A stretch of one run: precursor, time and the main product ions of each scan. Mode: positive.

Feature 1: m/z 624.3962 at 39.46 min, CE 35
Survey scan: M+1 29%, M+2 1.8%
picco 383.379 int. 47 | picco 492.275 int. 33 | picco 509.495 int. 71 | picco 510.195 int. 91 |
picco 510.899 int. 75 | picco 558.150 int. 63 | picco 577.786 int. 50 | picco 580.093 int. 37 |
picco 588.325 int. 82 | picco 605.587 int. 54 | picco 606.452 int. 100 | picco 607.778 int. 42 |
picco 614.858 int. 67 | picco 615.566 int. 75

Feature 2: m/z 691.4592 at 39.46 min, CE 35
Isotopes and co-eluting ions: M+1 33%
picco 473.512 int. 36 | picco 526.477 int. 35 | picco 558.962 int. 39 | picco 560.516 int. 83 |
picco 576.204 int. 50 | picco 592.478 int. 100 | picco 625.426 int. 43 | picco 645.244 int. 37 |
picco 655.186 int. 58 | picco 672.932 int. 70 | picco 673.584 int. 63 | picco 674.248 int. 35 |
picco 675.236 int. 34 | picco 682.312 int. 42

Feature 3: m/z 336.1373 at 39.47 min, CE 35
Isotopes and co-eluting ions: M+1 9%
picco 159.081 int. 2 | picco 319.136 int. 100

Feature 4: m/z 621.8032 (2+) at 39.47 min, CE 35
picco 227.031 int. 4 | picco 295.247 int. 2 | picco 489.297 int. 2 | picco 499.824 int. 5 |
picco 508.819 int. 100 | picco 542.397 int. 2 | picco 556.222 int. 8 | picco 603.430 int. 3 |
picco 612.716 int. 2 | picco 722.516 int. 3 | picco 948.353 int. 3 | picco 998.556 int. 3 |
picco 1016.461 int. 46 | picco 1017.536 int. 5

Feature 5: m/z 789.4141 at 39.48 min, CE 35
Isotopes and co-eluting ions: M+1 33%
picco 488.341 int. 1 | picco 559.330 int. 1 | picco 560.459 int. 1 | picco 577.404 int. 100 |
picco 700.457 int. 9 | picco 771.462 int. 2

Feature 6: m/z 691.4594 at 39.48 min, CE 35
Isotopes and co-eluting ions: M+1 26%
picco 553.437 int. 34 | picco 559.359 int. 25 | picco 561.180 int. 24 | picco 576.534 int. 24 |
picco 584.027 int. 21 | picco 625.707 int. 21 | picco 629.484 int. 32 | picco 646.702 int. 20 |
picco 655.081 int. 31 | picco 656.380 int. 28 | picco 673.433 int. 100 | picco 679.945 int. 33 |
picco 681.753 int. 21 | picco 682.506 int. 28

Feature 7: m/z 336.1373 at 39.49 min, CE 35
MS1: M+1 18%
picco 159.075 int. 2 | picco 319.126 int. 100

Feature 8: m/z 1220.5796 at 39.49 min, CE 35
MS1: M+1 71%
picco 484.253 int. 22 | picco 916.480 int. 18 | picco 933.500 int. 21 | picco 997.497 int. 18 |
picco 998.441 int. 22 | picco 1014.539 int. 46 | picco 1015.474 int. 68 | picco 1032.422 int. 100 |
picco 1033.410 int. 25 | picco 1085.431 int. 25 | picco 1086.453 int. 51 | picco 1103.495 int. 91 |
picco 1202.510 int. 39 | picco 1203.553 int. 26

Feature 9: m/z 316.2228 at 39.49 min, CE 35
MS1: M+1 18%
picco 131.908 int. 2 | picco 157.127 int. 14 | picco 168.846 int. 3 | picco 185.083 int. 100 |
picco 189.842 int. 2 | picco 217.056 int. 1 | picco 227.011 int. 3 | picco 236.294 int. 3 |
picco 245.047 int. 2 | picco 288.183 int. 3 | picco 297.862 int. 11 | picco 308.772 int. 3 |
picco 309.713 int. 2

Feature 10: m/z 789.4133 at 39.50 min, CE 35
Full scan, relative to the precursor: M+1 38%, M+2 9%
picco 488.423 int. 1 | picco 553.280 int. 1 | picco 559.341 int. 1 | picco 560.376 int. 2 |
picco 577.333 int. 100 | picco 700.447 int. 8 | picco 771.433 int. 3

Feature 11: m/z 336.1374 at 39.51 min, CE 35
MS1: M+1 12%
picco 159.029 int. 2 | picco 319.135 int. 100

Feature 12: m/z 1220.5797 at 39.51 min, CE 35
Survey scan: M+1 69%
picco 916.341 int. 20 | picco 933.439 int. 19 | picco 998.505 int. 28 | picco 1014.476 int. 40 |
picco 1015.452 int. 69 | picco 1016.395 int. 18 | picco 1032.456 int. 100 | picco 1033.474 int. 29 |
picco 1085.544 int. 30 | picco 1086.515 int. 46 | picco 1103.455 int. 87 | picco 1104.542 int. 23 |
picco 1202.505 int. 41 | picco 1203.540 int. 29

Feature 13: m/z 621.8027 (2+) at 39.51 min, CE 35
picco 227.109 int. 5 | picco 489.218 int. 4 | picco 499.829 int. 4 | picco 508.832 int. 100 |
picco 542.336 int. 2 | picco 556.402 int. 7 | picco 603.422 int. 3 | picco 604.303 int. 2 |
picco 722.388 int. 3 | picco 885.322 int. 2 | picco 948.499 int. 3 | picco 998.556 int. 2 |
picco 1016.458 int. 46 | picco 1017.612 int. 4

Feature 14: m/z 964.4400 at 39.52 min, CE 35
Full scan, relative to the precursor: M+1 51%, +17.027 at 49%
picco 651.298 int. 8 | picco 652.310 int. 11 | picco 668.407 int. 11 | picco 669.328 int. 16 |
picco 686.359 int. 37 | picco 798.249 int. 18 | picco 799.283 int. 10 | picco 815.422 int. 23 |
picco 816.404 int. 66 | picco 833.365 int. 100 | picco 928.622 int. 9 | picco 929.532 int. 11 |
picco 945.800 int. 7 | picco 946.570 int. 20

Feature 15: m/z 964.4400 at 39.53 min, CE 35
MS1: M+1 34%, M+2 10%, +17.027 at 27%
picco 540.386 int. 7 | picco 557.336 int. 6 | picco 651.294 int. 6 | picco 668.382 int. 10 |
picco 669.298 int. 17 | picco 686.339 int. 34 | picco 798.412 int. 11 | picco 799.376 int. 9 |
picco 815.528 int. 29 | picco 816.440 int. 60 | picco 833.432 int. 100 | picco 929.503 int. 12 |
picco 946.465 int. 21 | picco 947.440 int. 7

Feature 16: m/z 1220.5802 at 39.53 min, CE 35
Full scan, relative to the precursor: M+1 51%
picco 484.400 int. 19 | picco 916.426 int. 20 | picco 997.454 int. 21 | picco 998.418 int. 18 |
picco 1014.478 int. 40 | picco 1015.428 int. 71 | picco 1032.401 int. 100 | picco 1033.436 int. 29 |
picco 1085.409 int. 25 | picco 1086.443 int. 51 | picco 1103.474 int. 92 | picco 1104.617 int. 20 |
picco 1202.566 int. 39 | picco 1203.534 int. 29

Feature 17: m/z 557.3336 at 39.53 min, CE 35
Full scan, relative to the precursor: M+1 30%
picco 231.084 int. 100 | picco 232.182 int. 4 | picco 281.199 int. 4 | picco 326.118 int. 9 |
picco 344.219 int. 37 | picco 345.196 int. 5 | picco 357.245 int. 40 | picco 358.273 int. 52 |
picco 391.303 int. 6 | picco 441.200 int. 11 | picco 538.342 int. 13 | picco 539.365 int. 14 |
picco 547.714 int. 8 | picco 548.470 int. 5

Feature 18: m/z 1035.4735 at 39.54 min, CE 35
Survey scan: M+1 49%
picco 611.316 int. 11 | picco 722.247 int. 11 | picco 739.522 int. 20 | picco 740.300 int. 37 |
picco 757.435 int. 39 | picco 869.406 int. 18 | picco 870.384 int. 20 | picco 886.323 int. 32 |
picco 887.435 int. 100 | picco 904.390 int. 77 | picco 999.482 int. 10 | picco 1000.390 int. 12 |
picco 1017.403 int. 33 | picco 1018.519 int. 22

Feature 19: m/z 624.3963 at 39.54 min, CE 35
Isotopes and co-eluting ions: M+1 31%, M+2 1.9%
picco 244.189 int. 19 | picco 457.241 int. 15 | picco 478.276 int. 17 | picco 494.376 int. 100 |
picco 553.454 int. 12 | picco 554.378 int. 27 | picco 564.829 int. 11 | picco 580.540 int. 12 |
picco 592.211 int. 11 | picco 607.373 int. 36 | picco 608.398 int. 35 | picco 612.949 int. 15 |
picco 615.939 int. 20 | picco 616.920 int. 11

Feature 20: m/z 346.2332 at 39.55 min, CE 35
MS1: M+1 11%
picco 142.033 int. 2 | picco 187.086 int. 9 | picco 215.024 int. 100 | picco 233.188 int. 7 |
picco 310.066 int. 3 | picco 328.227 int. 21

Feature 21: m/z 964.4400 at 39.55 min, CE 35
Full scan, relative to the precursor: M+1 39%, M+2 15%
picco 540.252 int. 7 | picco 651.315 int. 7 | picco 668.383 int. 14 | picco 669.311 int. 18 |
picco 686.319 int. 39 | picco 793.224 int. 6 | picco 798.303 int. 14 | picco 799.323 int. 9 |
picco 815.512 int. 31 | picco 816.358 int. 64 | picco 833.359 int. 100 | picco 929.437 int. 14 |
picco 946.477 int. 20 | picco 947.496 int. 7

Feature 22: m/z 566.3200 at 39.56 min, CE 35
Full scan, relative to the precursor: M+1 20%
picco 201.112 int. 7 | picco 253.033 int. 12 | picco 269.161 int. 8 | picco 277.033 int. 17 |
picco 300.063 int. 14 | picco 314.186 int. 34 | picco 366.203 int. 27 | picco 414.393 int. 10 |
picco 449.216 int. 18 | picco 477.114 int. 100 | picco 508.675 int. 8 | picco 530.367 int. 11 |
picco 548.394 int. 20 | picco 556.607 int. 9

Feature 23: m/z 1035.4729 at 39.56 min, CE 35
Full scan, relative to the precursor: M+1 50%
picco 611.370 int. 14 | picco 628.487 int. 14 | picco 722.198 int. 12 | picco 739.632 int. 12 |
picco 740.401 int. 36 | picco 757.379 int. 26 | picco 869.419 int. 21 | picco 870.335 int. 17 |
picco 886.516 int. 40 | picco 887.448 int. 100 | picco 904.376 int. 81 | picco 1000.495 int. 10 |
picco 1017.481 int. 19 | picco 1018.450 int. 17

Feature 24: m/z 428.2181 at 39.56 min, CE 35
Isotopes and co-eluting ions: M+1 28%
picco 182.167 int. 2 | picco 215.198 int. 2 | picco 219.036 int. 19 | picco 246.983 int. 100 |
picco 312.150 int. 1 | picco 329.251 int. 2 | picco 410.185 int. 2 | picco 419.108 int. 2 |
picco 420.204 int. 1

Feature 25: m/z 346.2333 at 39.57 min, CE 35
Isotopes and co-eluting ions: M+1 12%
picco 142.112 int. 2 | picco 187.154 int. 10 | picco 215.004 int. 100 | picco 233.112 int. 5 |
picco 310.156 int. 4 | picco 328.268 int. 21

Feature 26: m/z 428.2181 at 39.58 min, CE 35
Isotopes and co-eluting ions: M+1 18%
picco 182.049 int. 2 | picco 215.054 int. 2 | picco 219.134 int. 24 | picco 247.088 int. 100 |
picco 253.269 int. 1 | picco 263.103 int. 1 | picco 312.258 int. 2 | picco 314.343 int. 1 |
picco 329.295 int. 3 | picco 379.368 int. 1 | picco 396.794 int. 1 | picco 410.239 int. 2 |
picco 418.986 int. 4

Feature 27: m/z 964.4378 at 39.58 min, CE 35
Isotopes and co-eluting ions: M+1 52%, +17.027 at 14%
picco 668.327 int. 13 | picco 669.336 int. 21 | picco 686.366 int. 38 | picco 687.284 int. 15 |
picco 798.390 int. 10 | picco 799.344 int. 14 | picco 815.549 int. 25 | picco 816.401 int. 71 |
picco 817.331 int. 28 | picco 833.344 int. 100 | picco 834.379 int. 40 | picco 929.478 int. 16 |
picco 946.479 int. 18 | picco 947.490 int. 15

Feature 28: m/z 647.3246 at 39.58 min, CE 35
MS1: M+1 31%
picco 302.195 int. 27 | picco 346.187 int. 9 | picco 373.158 int. 15 | picco 383.149 int. 5 |
picco 401.138 int. 100 | picco 497.230 int. 11 | picco 498.386 int. 14 | picco 516.183 int. 90 |
picco 530.074 int. 8 | picco 601.188 int. 6 | picco 610.466 int. 7 | picco 611.482 int. 16 |
picco 628.841 int. 32 | picco 629.538 int. 60

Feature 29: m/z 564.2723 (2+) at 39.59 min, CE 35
picco 249.136 int. 11 | picco 277.065 int. 12 | picco 498.809 int. 6 | picco 507.894 int. 15 |
picco 546.446 int. 3 | picco 589.509 int. 4 | picco 695.483 int. 3 | picco 720.406 int. 3 |
picco 736.471 int. 6 | picco 851.482 int. 100 | picco 852.536 int. 27 | picco 881.453 int. 3 |
picco 1014.525 int. 9 | picco 1015.576 int. 3

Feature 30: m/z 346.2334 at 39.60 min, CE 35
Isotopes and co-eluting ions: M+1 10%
picco 142.086 int. 2 | picco 187.117 int. 11 | picco 215.017 int. 100 | picco 233.175 int. 7 |
picco 310.090 int. 3 | picco 328.177 int. 17

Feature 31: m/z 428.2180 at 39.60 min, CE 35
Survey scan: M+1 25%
picco 182.107 int. 2 | picco 219.068 int. 21 | picco 247.000 int. 100 | picco 329.340 int. 2 |
picco 410.075 int. 2 | picco 418.825 int. 2

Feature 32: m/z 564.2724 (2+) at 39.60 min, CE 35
picco 249.147 int. 9 | picco 277.141 int. 12 | picco 498.955 int. 7 | picco 507.886 int. 9 |
picco 555.498 int. 5 | picco 589.383 int. 3 | picco 720.541 int. 3 | picco 736.384 int. 7 |
picco 737.415 int. 3 | picco 851.498 int. 100 | picco 852.450 int. 25 | picco 881.497 int. 3 |
picco 1014.512 int. 12 | picco 1015.644 int. 3

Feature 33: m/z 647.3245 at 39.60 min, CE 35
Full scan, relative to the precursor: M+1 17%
picco 302.049 int. 40 | picco 346.211 int. 12 | picco 373.234 int. 18 | picco 383.217 int. 6 |
picco 401.136 int. 100 | picco 445.349 int. 6 | picco 497.194 int. 14 | picco 498.242 int. 13 |
picco 515.475 int. 11 | picco 516.322 int. 95 | picco 601.144 int. 7 | picco 611.314 int. 13 |
picco 628.454 int. 13 | picco 629.322 int. 61

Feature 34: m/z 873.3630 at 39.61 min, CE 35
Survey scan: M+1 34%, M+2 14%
picco 464.308 int. 10 | picco 540.345 int. 16 | picco 557.155 int. 16 | picco 558.191 int. 40 |
picco 575.251 int. 56 | picco 576.186 int. 24 | picco 593.362 int. 59 | picco 721.284 int. 46 |
picco 738.295 int. 90 | picco 739.330 int. 49 | picco 756.299 int. 100 | picco 838.463 int. 10 |
picco 855.458 int. 21 | picco 856.340 int. 18

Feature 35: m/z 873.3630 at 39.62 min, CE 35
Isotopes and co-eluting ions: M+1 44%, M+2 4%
picco 540.333 int. 13 | picco 557.234 int. 16 | picco 558.294 int. 39 | picco 575.298 int. 53 |
picco 576.228 int. 28 | picco 593.252 int. 58 | picco 720.229 int. 11 | picco 721.326 int. 56 |
picco 728.282 int. 12 | picco 738.293 int. 97 | picco 739.361 int. 51 | picco 756.314 int. 100 |
picco 855.406 int. 21 | picco 856.448 int. 18

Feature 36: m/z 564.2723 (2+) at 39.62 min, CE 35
picco 249.147 int. 9 | picco 277.071 int. 13 | picco 498.954 int. 6 | picco 507.953 int. 11 |
picco 541.457 int. 3 | picco 555.333 int. 6 | picco 589.429 int. 4 | picco 695.357 int. 3 |
picco 720.490 int. 5 | picco 736.437 int. 5 | picco 851.504 int. 100 | picco 852.452 int. 29 |
picco 1014.592 int. 10 | picco 1015.609 int. 4

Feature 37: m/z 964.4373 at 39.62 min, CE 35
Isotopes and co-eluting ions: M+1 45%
picco 668.506 int. 13 | picco 669.344 int. 22 | picco 686.307 int. 39 | picco 687.365 int. 14 |
picco 798.391 int. 12 | picco 799.318 int. 13 | picco 815.524 int. 28 | picco 816.366 int. 67 |
picco 817.340 int. 23 | picco 833.378 int. 100 | picco 834.422 int. 32 | picco 929.436 int. 15 |
picco 946.385 int. 20 | picco 947.404 int. 16

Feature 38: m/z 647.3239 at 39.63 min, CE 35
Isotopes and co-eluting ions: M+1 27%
picco 215.008 int. 5 | picco 302.110 int. 34 | picco 346.243 int. 14 | picco 373.174 int. 17 |
picco 383.155 int. 6 | picco 401.193 int. 100 | picco 497.397 int. 9 | picco 498.248 int. 10 |
picco 515.595 int. 9 | picco 516.224 int. 84 | picco 601.262 int. 6 | picco 611.244 int. 15 |
picco 628.821 int. 31 | picco 629.421 int. 49

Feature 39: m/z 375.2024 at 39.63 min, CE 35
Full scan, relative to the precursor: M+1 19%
picco 146.084 int. 1 | picco 171.091 int. 5 | picco 188.044 int. 27 | picco 205.082 int. 100 |
picco 241.969 int. 1 | picco 243.096 int. 24 | picco 244.036 int. 9 | picco 276.081 int. 4 |
picco 300.151 int. 9 | picco 356.114 int. 2 | picco 357.171 int. 6 | picco 358.240 int. 2 |
picco 365.921 int. 2 | picco 366.749 int. 1

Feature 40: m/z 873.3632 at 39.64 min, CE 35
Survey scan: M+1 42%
picco 530.233 int. 14 | picco 557.346 int. 15 | picco 558.183 int. 37 | picco 575.237 int. 65 |
picco 576.192 int. 30 | picco 593.281 int. 61 | picco 720.571 int. 20 | picco 721.418 int. 45 |
picco 738.329 int. 100 | picco 739.291 int. 51 | picco 756.309 int. 95 | picco 838.426 int. 13 |
picco 855.442 int. 28 | picco 856.353 int. 13

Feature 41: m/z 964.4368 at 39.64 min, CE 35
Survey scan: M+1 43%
picco 668.337 int. 14 | picco 669.367 int. 21 | picco 686.301 int. 42 | picco 687.341 int. 15 |
picco 798.317 int. 10 | picco 799.366 int. 16 | picco 815.604 int. 32 | picco 816.404 int. 68 |
picco 817.365 int. 30 | picco 833.320 int. 100 | picco 834.431 int. 41 | picco 929.434 int. 15 |
picco 946.469 int. 21 | picco 947.447 int. 18

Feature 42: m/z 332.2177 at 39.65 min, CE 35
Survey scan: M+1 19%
picco 132.034 int. 3 | picco 155.064 int. 1 | picco 173.115 int. 10 | picco 195.092 int. 1 |
picco 201.054 int. 100 | picco 219.090 int. 8 | picco 287.140 int. 2 | picco 296.075 int. 6 |
picco 314.224 int. 24 | picco 323.386 int. 2

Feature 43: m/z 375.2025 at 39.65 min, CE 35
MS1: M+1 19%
picco 171.056 int. 3 | picco 188.085 int. 26 | picco 204.964 int. 100 | picco 215.233 int. 1 |
picco 242.033 int. 1 | picco 243.044 int. 32 | picco 244.103 int. 9 | picco 276.101 int. 4 |
picco 300.149 int. 6 | picco 356.201 int. 4 | picco 357.143 int. 4 | picco 358.060 int. 2 |
picco 366.366 int. 1

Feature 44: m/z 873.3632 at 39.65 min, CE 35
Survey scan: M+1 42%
picco 558.193 int. 45 | picco 575.253 int. 62 | picco 576.253 int. 42 | picco 593.287 int. 61 |
picco 594.378 int. 23 | picco 721.345 int. 52 | picco 722.354 int. 25 | picco 738.334 int. 91 |
picco 739.313 int. 100 | picco 740.285 int. 27 | picco 756.341 int. 94 | picco 757.380 int. 53 |
picco 855.397 int. 21 | picco 856.363 int. 30

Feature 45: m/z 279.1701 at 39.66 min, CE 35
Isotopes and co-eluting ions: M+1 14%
picco 86.006 int. 47 | picco 119.905 int. 2 | picco 166.000 int. 100 | picco 233.094 int. 15 |
picco 250.724 int. 4 | picco 261.106 int. 13 | picco 270.018 int. 1

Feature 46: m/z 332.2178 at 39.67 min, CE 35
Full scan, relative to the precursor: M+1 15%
picco 131.963 int. 1 | picco 154.929 int. 2 | picco 173.042 int. 10 | picco 195.150 int. 2 |
picco 201.011 int. 100 | picco 219.182 int. 8 | picco 256.142 int. 1 | picco 287.284 int. 1 |
picco 296.203 int. 5 | picco 314.263 int. 26

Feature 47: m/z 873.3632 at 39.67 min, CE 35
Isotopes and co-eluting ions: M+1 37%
picco 557.252 int. 19 | picco 558.240 int. 43 | picco 575.263 int. 62 | picco 576.250 int. 38 |
picco 593.307 int. 63 | picco 721.295 int. 44 | picco 722.331 int. 20 | picco 738.321 int. 83 |
picco 739.301 int. 77 | picco 740.353 int. 19 | picco 756.288 int. 100 | picco 757.321 int. 34 |
picco 855.386 int. 21 | picco 856.396 int. 22

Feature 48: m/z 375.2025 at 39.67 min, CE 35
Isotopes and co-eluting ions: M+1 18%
picco 171.019 int. 3 | picco 188.033 int. 26 | picco 205.073 int. 100 | picco 215.037 int. 3 |
picco 243.017 int. 29 | picco 244.066 int. 8 | picco 261.081 int. 1 | picco 276.163 int. 3 |
picco 300.157 int. 6 | picco 356.128 int. 3 | picco 357.258 int. 6 | picco 366.261 int. 1

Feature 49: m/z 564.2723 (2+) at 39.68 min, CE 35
picco 249.101 int. 12 | picco 277.039 int. 15 | picco 499.013 int. 10 | picco 507.960 int. 14 |
picco 555.316 int. 4 | picco 556.107 int. 3 | picco 589.502 int. 5 | picco 720.465 int. 4 |
picco 736.468 int. 6 | picco 851.527 int. 100 | picco 852.496 int. 43 | picco 853.526 int. 7 |
picco 1014.494 int. 9 | picco 1015.532 int. 4

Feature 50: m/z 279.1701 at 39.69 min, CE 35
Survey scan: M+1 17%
picco 85.909 int. 51 | picco 120.078 int. 3 | picco 165.994 int. 100 | picco 233.133 int. 13 |
picco 250.921 int. 5 | picco 261.115 int. 15 | picco 269.749 int. 1

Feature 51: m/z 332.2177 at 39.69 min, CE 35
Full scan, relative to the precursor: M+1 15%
picco 132.077 int. 1 | picco 154.905 int. 1 | picco 173.089 int. 8 | picco 201.028 int. 100 |
picco 219.151 int. 10 | picco 287.219 int. 2 | picco 296.136 int. 5 | picco 314.220 int. 27 |
picco 323.001 int. 1

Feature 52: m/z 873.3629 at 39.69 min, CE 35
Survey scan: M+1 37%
picco 557.410 int. 26 | picco 558.231 int. 45 | picco 575.310 int. 60 | picco 576.297 int. 42 |
picco 593.272 int. 71 | picco 721.307 int. 55 | picco 722.255 int. 23 | picco 738.352 int. 85 |
picco 739.290 int. 86 | picco 740.304 int. 23 | picco 756.306 int. 100 | picco 757.319 int. 39 |
picco 855.348 int. 23 | picco 856.416 int. 21

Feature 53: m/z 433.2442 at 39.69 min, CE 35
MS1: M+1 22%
picco 263.199 int. 100 | picco 268.189 int. 7 | picco 271.098 int. 11 | picco 301.064 int. 5 |
picco 314.713 int. 4 | picco 334.346 int. 7 | picco 362.852 int. 5 | picco 366.099 int. 10 |
picco 374.396 int. 3 | picco 396.389 int. 4 | picco 410.097 int. 7 | picco 410.784 int. 6 |
picco 414.319 int. 15 | picco 415.201 int. 16

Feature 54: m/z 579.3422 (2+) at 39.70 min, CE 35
picco 255.156 int. 31 | picco 359.194 int. 8 | picco 375.190 int. 6 | picco 376.682 int. 5 |
picco 377.312 int. 28 | picco 476.285 int. 10 | picco 519.857 int. 20 | picco 561.347 int. 100 |
picco 570.562 int. 5 | picco 739.463 int. 5 | picco 746.518 int. 5 | picco 838.571 int. 22 |
picco 859.433 int. 16 | picco 951.509 int. 30

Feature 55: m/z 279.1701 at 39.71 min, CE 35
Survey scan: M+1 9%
picco 85.932 int. 43 | picco 119.974 int. 3 | picco 166.047 int. 100 | picco 233.170 int. 9 |
picco 250.794 int. 3 | picco 261.195 int. 13 | picco 269.822 int. 2

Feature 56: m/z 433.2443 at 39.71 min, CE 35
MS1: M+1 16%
picco 215.210 int. 1 | picco 219.075 int. 1 | picco 229.083 int. 2 | picco 248.168 int. 1 |
picco 263.105 int. 100 | picco 271.165 int. 3 | picco 283.192 int. 1 | picco 300.211 int. 1 |
picco 302.116 int. 2 | picco 334.298 int. 2 | picco 379.737 int. 1 | picco 414.257 int. 3 |
picco 415.272 int. 10 | picco 423.873 int. 2

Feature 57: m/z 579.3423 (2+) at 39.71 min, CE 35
picco 255.087 int. 32 | picco 341.254 int. 4 | picco 359.194 int. 8 | picco 375.068 int. 5 |
picco 377.200 int. 36 | picco 476.350 int. 9 | picco 519.882 int. 18 | picco 561.336 int. 100 |
picco 562.051 int. 5 | picco 739.603 int. 3 | picco 746.447 int. 4 | picco 838.503 int. 16 |
picco 859.512 int. 16 | picco 951.589 int. 23

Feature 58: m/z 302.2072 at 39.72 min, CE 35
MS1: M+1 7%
picco 131.968 int. 25 | picco 142.050 int. 15 | picco 143.086 int. 15 | picco 170.940 int. 100 |
picco 189.006 int. 23 | picco 199.190 int. 1 | picco 239.179 int. 8 | picco 256.173 int. 5 |
picco 257.201 int. 46 | picco 284.025 int. 28 | picco 285.049 int. 2 | picco 293.196 int. 2

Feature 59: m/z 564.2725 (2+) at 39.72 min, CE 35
picco 249.029 int. 9 | picco 277.054 int. 13 | picco 498.789 int. 8 | picco 507.988 int. 13 |
picco 555.447 int. 5 | picco 589.377 int. 6 | picco 720.554 int. 4 | picco 736.446 int. 8 |
picco 737.576 int. 3 | picco 851.462 int. 100 | picco 852.486 int. 44 | picco 853.526 int. 6 |
picco 1014.571 int. 8 | picco 1015.552 int. 3

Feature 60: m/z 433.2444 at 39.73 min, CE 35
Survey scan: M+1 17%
picco 263.085 int. 100 | picco 268.024 int. 1 | picco 271.093 int. 4 | picco 334.239 int. 1 |
picco 414.387 int. 3 | picco 415.267 int. 6 | picco 419.804 int. 1 | picco 423.691 int. 1

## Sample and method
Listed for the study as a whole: food metagenome, blank sample
Mass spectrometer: LTQ-FT (Thermo Fisher Scientific)
Sample: organism: food metagenome; food: Natto
Data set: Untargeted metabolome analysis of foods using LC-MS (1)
